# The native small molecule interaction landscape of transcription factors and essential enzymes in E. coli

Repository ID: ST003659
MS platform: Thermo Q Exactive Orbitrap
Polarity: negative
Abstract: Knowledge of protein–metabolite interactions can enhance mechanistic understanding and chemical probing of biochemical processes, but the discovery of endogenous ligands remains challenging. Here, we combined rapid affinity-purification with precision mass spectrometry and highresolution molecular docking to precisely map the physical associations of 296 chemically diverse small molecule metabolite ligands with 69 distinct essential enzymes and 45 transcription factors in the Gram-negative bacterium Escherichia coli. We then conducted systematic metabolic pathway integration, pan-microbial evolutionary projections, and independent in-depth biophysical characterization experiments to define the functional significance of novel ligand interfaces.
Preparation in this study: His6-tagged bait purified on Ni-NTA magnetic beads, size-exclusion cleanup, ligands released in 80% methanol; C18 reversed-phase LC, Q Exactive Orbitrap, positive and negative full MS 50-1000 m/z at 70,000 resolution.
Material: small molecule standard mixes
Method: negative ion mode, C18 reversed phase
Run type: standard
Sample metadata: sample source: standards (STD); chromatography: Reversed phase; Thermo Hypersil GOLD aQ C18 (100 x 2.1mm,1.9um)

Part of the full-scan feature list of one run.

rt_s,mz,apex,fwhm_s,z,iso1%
112,299.008,8.8e4,11,1,12
112,456.961,7.9e4,12,1,15
112,428.966,5.8e4,12,1,13
112,311.026,5.3e4,12,1,19
112,182.021,3.8e4,12,-,-
112,376.986,3.0e4,12,-,-
112,180.965,2.6e4,122,-,-
112,204.951,2.6e4,55,-,-
112,336.956,2.5e4,16,-,-
112,316.975,2.1e4,13,-,-
112,219.014,2.0e4,18,-,-
112,494.908,2.0e4,13,-,-
112,440.984,1.8e4,12,-,-
112,412.989,1.6e4,12,-,-
112,361.008,1.5e4,10,-,-
112,372.977,1.4e4,16,-,-
112,387.040,8.3e3,9,-,-
112,586.919,7.9e3,8,-,-
112,418.937,7.6e3,10,-,-
112,433.045,7.4e3,8,-,-
112,414.985,7.2e3,10,-,-
112,265.033,7.1e3,10,-,-
112,408.958,6.6e3,7,-,-
112,473.854,6.5e3,28,-,-
112,226.942,5.8e3,48,-,-
112,312.904,5.6e3,10,-,-
112,395.877,5.6e3,18,-,-
112,316.912,5.3e3,7,-,-
113,400.971,4.3e4,11,-,-
113,478.809,8.5e3,33,-,-
113,446.932,7.4e3,7,-,-
113,490.966,7.4e3,10,-,-
113,448.852,6.1e3,12,-,-
113,398.869,5.4e3,4,-,-
113,636.902,4.9e3,6,-,-
114,182.963,1.2e4,45,-,-
114,330.996,1.1e4,12,-,-
114,414.846,1.0e4,27,-,-
114,283.031,1.0e4,11,-,-
114,374.850,7.1e3,26,-,-
115,348.085,2.1e4,6,-,-
115,368.878,1.4e4,46,-,-
115,313.024,1.3e4,14,-,-
115,479.050,9.6e3,10,-,-
115,344.892,7.7e3,29,-,-
115,409.875,7.6e3,19,-,-
115,478.842,7.4e3,8,-,-
115,368.853,7.0e3,32,-,-
115,327.902,6.0e3,13,-,-
115,558.779,5.9e3,8,-,-
116,196.943,1.2e5,121,-,-
116,232.946,7.6e4,102,1,12
116,349.093,7.0e4,7,1,17
116,511.124,3.3e4,6,-,-
116,506.837,9.2e3,20,-,-
116,602.739,7.9e3,22,-,-
116,415.846,7.7e3,17,-,-
116,426.864,7.6e3,12,-,-
116,274.903,6.7e3,11,-,-
116,596.746,5.8e3,13,-,-
118,654.720,1.2e4,24,-,-
118,168.948,1.2e4,59,-,-
118,452.830,1.0e4,30,-,-
118,194.929,9.7e3,50,-,-
118,558.802,8.6e3,28,-,-
118,454.822,8.0e3,6,-,-
118,411.855,7.5e3,21,-,-
119,168.042,4.9e4,8,-,-
119,490.846,1.5e4,36,-,-
119,322.893,1.2e4,48,-,-
119,300.895,1.0e4,76,-,-
119,578.776,8.7e3,29,-,-
119,199.133,8.2e3,65,-,-
120,366.881,1.2e4,48,-,-
120,168.066,1.1e4,38,-,-
120,553.830,7.2e3,9,-,-
121,197.108,2.7e4,6,-,-
121,282.929,2.3e4,55,-,-
121,201.066,1.8e4,8,-,-
121,377.078,1.1e4,9,-,-
121,330.894,7.4e3,24,-,-
121,166.934,5.8e3,26,-,-
122,220.929,1.1e5,97,-,-
122,273.029,2.0e4,9,-,-
122,476.812,1.7e4,27,-,-
122,354.863,1.2e4,44,-,-
122,607.773,8.7e3,19,-,-
122,392.842,7.8e3,24,-,-
122,562.797,7.0e3,10,-,-
122,384.871,6.1e3,17,-,-
122,150.947,5.7e3,16,-,-
123,414.830,1.5e4,37,-,-
123,402.821,9.1e3,12,-,-
123,544.802,8.2e3,15,-,-
123,412.866,7.7e3,10,-,-
123,296.867,6.7e3,13,-,-
124,271.065,2.3e4,74,-,-
124,284.925,1.5e4,82,-,-
124,252.901,1.5e4,55,-,-
124,198.939,1.3e4,65,-,-
124,238.900,1.3e4,35,-,-
124,164.938,1.2e4,63,-,-
124,570.768,1.2e4,35,-,-
124,494.785,1.0e4,12,-,-
124,622.801,9.4e3,20,-,-
124,574.779,7.7e3,7,-,-
124,204.942,7.3e3,33,-,-
124,356.860,6.5e3,9,-,-
125,360.869,1.2e4,29,-,-
125,217.050,1.0e4,6,-,-
125,316.873,8.9e3,45,-,-
125,398.869,6.9e3,10,-,-
125,379.885,6.1e3,13,-,-
126,259.061,1.2e5,7,1,13
126,243.066,7.0e4,7,1,13
126,323.033,6.7e4,7,1,15
126,201.055,5.7e4,7,-,-
126,417.014,5.4e4,7,-,-
126,303.051,4.1e4,10,-,-
126,418.022,3.8e4,7,-,-
126,245.045,3.3e4,17,-,-
126,334.910,3.3e4,51,-,-
126,165.018,3.1e4,64,-,-
126,269.045,3.1e4,7,-,-
126,336.906,2.7e4,52,-,-
126,219.066,2.1e4,7,-,-
126,372.016,1.8e4,6,-,-
126,371.008,1.6e4,4,-,-
126,203.034,1.5e4,4,-,-
126,502.982,1.5e4,17,-,-
126,206.949,1.5e4,45,-,-
126,298.943,1.3e4,46,-,-
126,342.895,1.2e4,58,-,-
126,175.039,1.1e4,4,-,-
126,203.071,1.1e4,24,-,-
126,304.060,1.1e4,6,-,-
126,357.047,1.1e4,13,-,-
126,365.902,8.4e3,34,-,-
126,296.944,8.0e3,34,-,-
126,528.773,7.9e3,12,-,-
126,215.071,7.6e3,4,-,-
126,632.820,6.6e3,10,-,-
128,245.082,9.6e4,25,1,27
128,373.024,3.2e4,25,-,-
128,218.967,9.4e3,24,-,-
128,488.900,8.9e3,13,-,-
128,161.023,7.9e3,4,-,-
129,305.066,9.7e4,9,1,18
129,276.086,6.3e4,6,-,-
129,419.030,4.5e4,24,1,20
129,209.056,1.4e4,13,-,-
129,340.986,1.4e4,13,-,-
129,457.820,1.2e4,23,-,-
129,344.937,1.1e4,11,-,-
129,482.840,1.1e4,28,-,-
129,261.040,1.0e4,9,-,-
129,393.897,9.3e3,30,-,-
129,205.050,9.0e3,22,-,-
129,191.947,8.5e3,7,-,-
130,325.048,9.6e4,13,1,16
130,330.980,5.4e4,11,-,-
130,544.890,5.0e4,11,-,-
130,326.971,2.1e4,15,-,-
130,372.932,1.9e4,12,-,-
130,322.072,1.9e4,9,-,-
130,460.939,1.8e4,13,-,-
130,338.988,1.6e4,11,-,-
130,498.937,1.5e4,9,-,-
130,302.985,1.5e4,7,-,-
130,225.008,1.1e4,10,-,-
131,265.020,1.1e5,10,1,16
131,354.966,1.0e5,11,1,11
131,439.109,7.1e4,4,-,-
131,561.128,5.8e4,4,-,-
131,394.978,5.5e4,10,1,23
131,540.913,5.2e4,9,-,-
131,387.039,5.0e4,7,-,-
131,161.044,5.0e4,4,-,-
131,366.983,4.6e4,11,1,24
131,512.918,4.3e4,11,-,-
131,388.125,3.4e4,4,-,-
131,516.997,3.3e4,7,-,-
131,270.969,3.0e4,9,-,-
131,315.003,2.6e4,12,-,-
131,496.941,2.5e4,10,-,-
131,400.926,2.5e4,9,-,-
131,514.914,2.3e4,9,-,-
131,590.896,2.2e4,11,-,-
131,237.008,2.2e4,11,-,-
131,516.895,2.1e4,15,-,-
131,209.012,2.0e4,10,-,-
131,414.949,1.8e4,9,-,-
131,489.003,1.7e4,8,-,-
131,428.051,1.5e4,4,-,-
131,219.027,1.4e4,12,-,-
131,239.023,1.4e4,9,-,-
131,267.066,1.4e4,19,-,-
131,642.997,1.3e4,5,-,-
131,458.924,1.1e4,7,-,-
131,622.991,9.4e3,4,-,-
